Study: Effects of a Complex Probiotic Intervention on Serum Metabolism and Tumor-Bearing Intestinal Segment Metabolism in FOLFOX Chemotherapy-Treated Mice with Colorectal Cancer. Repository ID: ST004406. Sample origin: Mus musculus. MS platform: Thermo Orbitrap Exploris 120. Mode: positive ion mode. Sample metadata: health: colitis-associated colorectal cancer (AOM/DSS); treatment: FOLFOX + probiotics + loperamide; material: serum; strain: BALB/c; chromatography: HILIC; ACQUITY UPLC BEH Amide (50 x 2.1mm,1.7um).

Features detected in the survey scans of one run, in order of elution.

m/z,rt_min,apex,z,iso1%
192.024,3.88,1.3e5,-,-
107.066,3.88,1.3e5,-,-
159.088,3.88,9.3e4,-,-
366.089,3.88,8.4e4,-,-
388.071,3.88,8.4e4,-,-
360.076,3.88,7.5e4,-,-
153.071,3.88,7.4e4,-,-
167.022,3.88,6.5e4,-,-
177.025,3.88,6.2e4,-,-
229.129,3.88,5.6e4,-,-
157.061,3.88,5.4e4,-,-
357.214,3.89,4.9e5,1,17
707.421,3.89,4.0e5,1,37
203.139,3.89,3.3e5,1,10
309.129,3.89,2.5e5,-,-
214.006,3.89,1.7e5,-,-
382.057,3.89,8.9e4,-,-
331.112,3.89,7.2e4,-,-
389.055,3.89,6.2e4,-,-
91.050,3.90,9.6e4,-,-
290.135,3.90,8.5e4,-,-
156.102,3.92,3.5e5,-,-
218.125,3.92,2.9e5,-,-
376.196,3.92,7.4e4,-,-
343.161,3.92,5.2e4,-,-
320.134,3.93,7.6e4,-,-
729.402,3.93,5.5e4,-,-
184.073,3.95,1.1e6,-,-
256.095,3.95,8.6e5,1,11
278.077,3.95,5.9e5,-,-
280.035,3.95,5.2e5,-,-
294.051,3.95,2.2e5,-,-
375.099,3.95,1.9e5,1,16
266.160,3.95,1.6e5,-,-
272.172,3.95,1.4e5,-,-
225.121,3.95,8.7e4,-,-
310.236,3.95,6.3e4,-,-
222.080,3.96,5.9e5,-,-
260.172,3.96,1.6e5,-,-
281.049,3.96,1.5e5,-,-
262.982,3.96,6.2e4,-,-
219.098,3.97,2.5e5,-,-
129.102,3.97,2.3e5,-,-
468.294,3.99,4.2e5,1,26
144.928,3.99,1.2e5,-,-
252.157,3.99,6.2e4,-,-
263.112,4.00,1.0e5,-,-
338.145,4.00,6.3e4,-,-
212.103,4.00,5.8e4,-,-
213.124,4.02,7.5e5,1,10
350.181,4.02,3.7e5,-,-
245.114,4.02,3.0e5,-,-
137.108,4.02,1.2e5,-,-
301.141,4.02,1.1e5,-,-
107.967,4.02,1.1e5,-,-
308.091,4.02,9.1e4,-,-
121.069,4.02,7.6e4,-,-
252.098,4.02,7.0e4,-,-
314.124,4.03,5.7e5,1,15
286.140,4.03,3.7e5,1,12
246.145,4.03,2.3e5,-,-
246.156,4.03,2.2e5,-,-
429.211,4.03,8.7e4,-,-
289.072,4.03,6.6e4,-,-
207.098,4.04,1.0e5,-,-
227.114,4.06,5.8e5,1,9
232.129,4.06,1.0e5,-,-
316.188,4.06,6.1e4,-,-
245.125,4.07,1.8e5,-,-
250.178,4.07,1.8e5,-,-
266.173,4.07,1.3e5,-,-
120.081,4.07,7.2e4,-,-
210.088,4.07,6.0e4,-,-
122.081,4.09,5.8e5,-,-
133.097,4.09,3.4e5,-,-
275.135,4.09,1.3e5,-,-
174.099,4.09,1.0e5,-,-
157.072,4.09,6.9e4,-,-
156.077,4.10,2.9e6,-,-
110.071,4.10,2.3e5,-,-
231.098,4.10,1.8e5,-,-
205.082,4.11,1.3e6,1,8
249.108,4.11,2.3e5,-,-
295.096,4.11,1.6e5,-,-
332.157,4.11,9.4e4,-,-
144.982,4.12,5.8e5,1,5
276.196,4.12,5.1e5,1,18
133.061,4.12,4.1e5,-,-
137.983,4.12,3.9e5,-,-
134.045,4.12,2.3e5,-,-
158.913,4.12,2.1e5,-,-
220.916,4.12,1.4e5,-,-
188.055,4.12,1.4e5,-,-
277.180,4.12,1.2e5,-,-
240.906,4.12,1.0e5,-,-
218.975,4.12,8.7e4,-,-
88.039,4.12,8.6e4,-,-
212.165,4.12,7.5e4,-,-
89.055,4.12,5.4e4,-,-
142.939,4.14,7.2e5,-,-
310.176,4.14,6.5e5,1,15
144.066,4.14,4.0e5,-,-
191.066,4.14,6.5e4,-,-
128.071,4.15,1.9e6,1,6
84.044,4.15,1.4e6,1,5
333.141,4.15,7.8e5,-,-
262.888,4.15,5.5e5,-,-
278.862,4.15,3.1e5,-,-
293.098,4.15,2.9e5,1,18
242.079,4.15,2.6e5,-,-
398.812,4.15,2.5e5,-,-
288.253,4.15,2.4e5,1,19
114.055,4.15,1.5e5,-,-
226.180,4.15,1.3e5,-,-
244.191,4.15,1.1e5,-,-
155.046,4.15,7.8e4,-,-
414.786,4.15,7.4e4,-,-
294.836,4.15,7.4e4,-,-
89.035,4.15,5.6e4,-,-
230.175,4.15,5.5e4,-,-
226.084,4.16,8.3e5,1,7
235.093,4.16,6.0e5,1,8
298.101,4.16,4.7e5,-,-
309.129,4.16,3.6e5,1,17
382.837,4.16,2.9e5,-,-
259.093,4.16,2.3e5,-,-
336.087,4.16,1.7e5,-,-
213.087,4.16,1.6e5,-,-
262.103,4.16,1.6e5,-,-
166.054,4.16,1.3e5,-,-
202.071,4.16,1.3e5,-,-
496.340,4.16,1.0e5,-,-
518.761,4.16,9.8e4,-,-
502.787,4.16,9.7e4,-,-
418.051,4.16,9.3e4,-,-
175.071,4.16,8.7e4,-,-
213.066,4.16,8.3e4,-,-
182.081,4.16,7.4e4,-,-
241.082,4.16,6.6e4,-,-
408.181,4.16,6.5e4,-,-
168.066,4.16,6.2e4,-,-
524.372,4.16,6.2e4,-,-
176.103,4.17,1.0e6,-,-
305.146,4.17,3.3e5,-,-
284.870,4.17,1.5e5,-,-
132.066,4.17,1.5e5,-,-
148.074,4.17,1.3e5,-,-
168.077,4.17,1.1e5,-,-
300.844,4.17,1.1e5,-,-
150.058,4.17,8.6e4,-,-
142.061,4.17,8.4e4,-,-
164.046,4.17,7.9e4,-,-
404.819,4.17,6.4e4,-,-
420.794,4.17,6.1e4,-,-
143.045,4.17,5.2e4,-,-
164.921,4.19,2.1e5,-,-
365.174,4.19,1.5e5,-,-
166.086,4.19,1.2e5,-,-
285.120,4.19,9.3e4,-,-
314.075,4.19,9.3e4,-,-
111.067,4.19,7.1e4,-,-
163.050,4.19,7.0e4,-,-
138.078,4.19,5.9e4,-,-
187.083,4.19,5.6e4,-,-
180.895,4.20,1.2e5,-,-
232.141,4.21,1.1e6,1,8
351.159,4.21,3.9e5,1,17
233.113,4.21,2.3e5,-,-
247.129,4.21,2.2e5,-,-
174.135,4.21,1.7e5,-,-
203.139,4.21,1.5e5,-,-
126.066,4.21,5.5e4,-,-
180.088,4.23,3.9e5,-,-
174.099,4.23,1.6e5,-,-
211.192,4.23,6.2e4,-,-
327.080,4.24,6.1e5,-,-
305.098,4.24,4.2e5,-,-
173.021,4.24,1.4e5,-,-
212.043,4.25,1.6e5,-,-
186.099,4.25,1.3e5,-,-
98.984,4.25,6.1e4,-,-
290.146,4.27,1.3e5,-,-
253.203,4.27,6.4e4,-,-
216.985,4.27,5.7e4,-,-
110.071,4.28,9.6e5,-,-
426.247,4.28,3.7e5,1,21
304.162,4.28,3.4e5,-,-
266.160,4.28,2.1e5,-,-
597.786,4.31,2.5e5,2,58
407.229,4.31,7.7e4,-,-
272.172,4.32,2.2e5,-,-
204.134,4.32,8.0e4,-,-
289.126,4.34,1.5e5,-,-
551.239,4.34,6.1e4,-,-
140.093,4.35,6.3e5,-,-
156.068,4.35,1.6e5,-,-
156.066,4.35,6.3e4,-,-
369.225,4.36,2.1e5,1,18
156.949,4.36,8.4e4,-,-
128.954,4.36,8.2e4,-,-
429.211,4.36,5.2e4,-,-
198.135,4.38,2.5e5,-,-
269.115,4.39,1.5e5,2,21
537.223,4.39,1.1e5,-,-
832.869,4.39,5.4e4,-,-
266.160,4.40,2.0e5,-,-
796.841,4.40,1.1e5,2,72
577.765,4.40,8.2e4,2,63
288.167,4.40,5.2e4,-,-
255.134,4.42,1.2e5,-,-
158.104,4.42,1.1e5,-,-
277.103,4.42,6.3e4,-,-
107.967,4.42,6.1e4,-,-
404.175,4.43,3.6e5,1,17
239.187,4.43,5.6e4,-,-
108.056,4.45,1.1e5,-,-
723.822,4.45,5.6e4,2,70
337.172,4.46,1.8e6,1,13
712.832,4.46,4.6e5,2,69
225.124,4.46,3.4e5,1,11
662.308,4.46,2.7e5,2,72
332.193,4.46,1.1e5,-,-
172.923,4.46,6.1e4,-,-
405.162,4.47,6.4e4,-,-
239.139,4.47,5.3e4,-,-
200.041,4.51,5.8e4,-,-
783.335,4.53,4.6e5,2,77
791.848,4.53,3.0e5,2,76
794.325,4.53,2.7e5,2,71
156.069,4.53,1.9e5,-,-
784.841,4.53,7.9e4,-,-
233.150,4.54,1.6e6,-,-
805.851,4.55,1.7e5,-,-
814.358,4.55,1.4e5,-,-
205.118,4.55,9.8e4,-,-
295.150,4.55,9.1e4,-,-
252.157,4.55,5.9e4,-,-
790.881,4.55,5.7e4,-,-
219.134,4.55,5.5e4,-,-
144.928,4.55,5.4e4,-,-
770.345,4.56,1.5e6,2,75
831.860,4.56,1.3e6,2,79
781.336,4.56,3.1e5,2,87
839.847,4.56,2.8e5,2,79
842.850,4.56,2.8e5,2,83
281.049,4.56,2.5e5,-,-
375.099,4.56,1.7e5,-,-
850.837,4.56,1.6e5,2,74
861.887,4.56,1.3e5,-,-
430.162,4.56,1.2e5,-,-
386.124,4.56,1.1e5,-,-
291.155,4.56,1.1e5,-,-
266.173,4.56,9.9e4,-,-
853.842,4.56,9.6e4,2,80
402.098,4.56,8.6e4,-,-
143.082,4.56,8.5e4,-,-
288.088,4.56,8.0e4,-,-
789.325,4.56,7.9e4,2,80
870.428,4.56,7.8e4,2,92
280.092,4.56,7.4e4,-,-
805.356,4.56,6.0e4,-,-
297.023,4.56,5.7e4,-,-
861.828,4.56,5.7e4,-,-
110.071,4.58,1.9e6,-,-
359.125,4.58,2.6e5,1,16
263.038,4.58,5.3e4,-,-
937.149,4.59,1.8e5,-,-
798.343,4.59,1.5e5,2,66
318.130,4.59,1.4e5,-,-
318.203,4.59,1.4e5,-,-
446.136,4.59,8.0e4,-,-
818.838,4.59,7.9e4,-,-
239.002,4.59,7.8e4,-,-
142.035,4.59,5.9e4,-,-
898.920,4.60,5.7e5,2,91
606.943,4.60,1.6e5,3,108
178.059,4.60,1.4e5,-,-
599.615,4.60,1.4e5,3,91
937.483,4.60,1.2e5,-,-
1095.541,4.60,9.2e4,1,42
307.150,4.60,7.3e4,-,-
909.910,4.60,6.1e4,-,-
194.033,4.60,5.6e4,-,-
806.337,4.61,3.3e5,2,75
814.852,4.61,2.3e5,2,65
1093.294,4.61,1.9e5,-,-
817.328,4.61,1.5e5,1,82
848.395,4.61,1.4e5,2,86
1093.790,4.61,9.9e4,-,-
1094.040,4.61,6.8e4,-,-
1096.288,4.61,6.5e4,-,-
304.162,4.63,8.9e5,1,11
262.051,4.63,4.2e5,-,-
982.740,4.63,1.5e5,-,-
982.989,4.63,1.5e5,-,-
1093.542,4.63,1.4e5,-,-
206.055,4.63,1.2e5,-,-
1090.416,4.63,8.8e4,-,-
983.240,4.63,8.7e4,-,-
1093.916,4.63,7.9e4,-,-
971.264,4.63,7.1e4,-,-
316.979,4.63,6.0e4,-,-
275.160,4.63,6.0e4,-,-
885.395,4.63,5.8e4,-,-
217.155,4.64,8.6e4,-,-
247.165,4.64,5.6e4,-,-
884.391,4.64,5.2e4,-,-
1092.417,4.65,1.3e5,-,-
293.171,4.65,1.3e5,-,-
1092.166,4.65,8.6e4,-,-
1092.292,4.67,1.0e5,-,-
1094.664,4.67,5.3e4,2,130
221.150,4.68,6.0e5,1,8
276.156,4.68,5.0e5,1,11
1090.543,4.68,1.3e5,1,37
1096.163,4.68,6.0e4,-,-
1090.038,4.68,5.9e4,-,-
110.071,4.69,2.1e6,-,-
124.087,4.69,2.3e5,-,-
158.081,4.69,1.3e5,-,-
1090.164,4.69,6.7e4,-,-
234.054,4.69,5.5e4,-,-
156.070,4.71,2.8e5,-,-
289.140,4.71,1.3e5,1,19
198.135,4.71,8.9e4,-,-
1096.039,4.71,6.5e4,-,-
375.224,4.72,4.3e5,-,-
399.145,4.72,1.3e5,-,-
241.031,4.72,9.2e4,-,-
370.074,4.72,7.7e4,-,-
172.108,4.72,5.2e4,-,-
157.074,4.73,3.2e5,-,-
427.095,4.73,2.1e5,1,16
110.071,4.75,2.2e6,1,6
156.085,4.75,2.6e5,-,-
95.060,4.75,1.3e5,-,-
642.326,4.75,8.2e4,3,93
156.090,4.75,5.9e4,-,-
242.642,4.76,1.2e6,2,23
484.277,4.76,1.9e5,-,-
664.786,4.76,1.1e5,-,-
204.148,4.76,9.6e4,-,-
200.023,4.76,6.8e4,-,-
158.165,4.76,5.9e4,-,-
613.159,4.77,8.9e4,-,-
175.144,4.77,8.7e4,-,-
1091.916,4.77,8.2e4,-,-
82.053,4.77,7.7e4,-,-
70.065,4.79,3.2e5,-,-
116.071,4.80,2.7e6,1,6
156.084,4.80,2.1e5,-,-
205.155,4.81,4.2e5,1,9
106.086,4.81,1.5e5,-,-
218.150,4.81,1.4e5,-,-
279.686,4.81,8.1e4,-,-
171.090,4.81,5.2e4,-,-
115.087,4.82,1.0e6,1,5
189.135,4.82,7.3e5,-,-
1094.165,4.82,5.3e4,-,-
159.113,4.82,5.2e4,-,-
70.065,4.84,4.0e5,-,-
152.071,4.84,1.6e5,-,-
151.062,4.84,9.8e4,-,-
220.926,4.84,5.2e4,-,-
188.139,4.85,3.7e5,1,10
127.098,4.85,9.9e4,-,-
301.153,4.85,9.8e4,-,-
874.836,4.85,7.0e4,-,-
974.040,4.85,6.0e4,-,-
1092.921,4.86,3.5e5,-,-
876.241,4.86,1.4e5,-,-
876.441,4.86,1.3e5,-,-
969.703,4.86,6.9e4,-,-
974.260,4.86,6.9e4,-,-
274.013,4.86,5.7e4,-,-
1090.668,4.87,1.6e5,2,82
197.101,4.87,1.2e5,-,-
972.153,4.87,5.3e4,-,-
973.153,4.87,5.2e4,-,-
1092.796,4.89,2.5e5,-,-
1092.671,4.89,2.2e5,2,96
1090.793,4.89,2.2e5,-,-
174.124,4.89,1.5e5,-,-
1091.042,4.89,1.5e5,1,34
1090.918,4.89,1.4e5,-,-
971.597,4.89,1.3e5,-,-
253.096,4.89,1.2e5,-,-
874.739,4.89,9.8e4,-,-
874.439,4.89,9.1e4,-,-
923.464,4.89,9.1e4,-,-
219.083,4.89,8.1e4,-,-
1098.165,4.89,6.8e4,-,-
1039.149,4.89,6.4e4,-,-
191.139,4.90,1.3e6,1,9
240.111,4.90,2.9e5,-,-
1093.045,4.90,2.7e5,-,-
876.141,4.90,1.1e5,2,81
971.375,4.90,9.5e4,-,-
175.101,4.90,7.7e4,-,-
1095.416,4.90,7.6e4,2,107
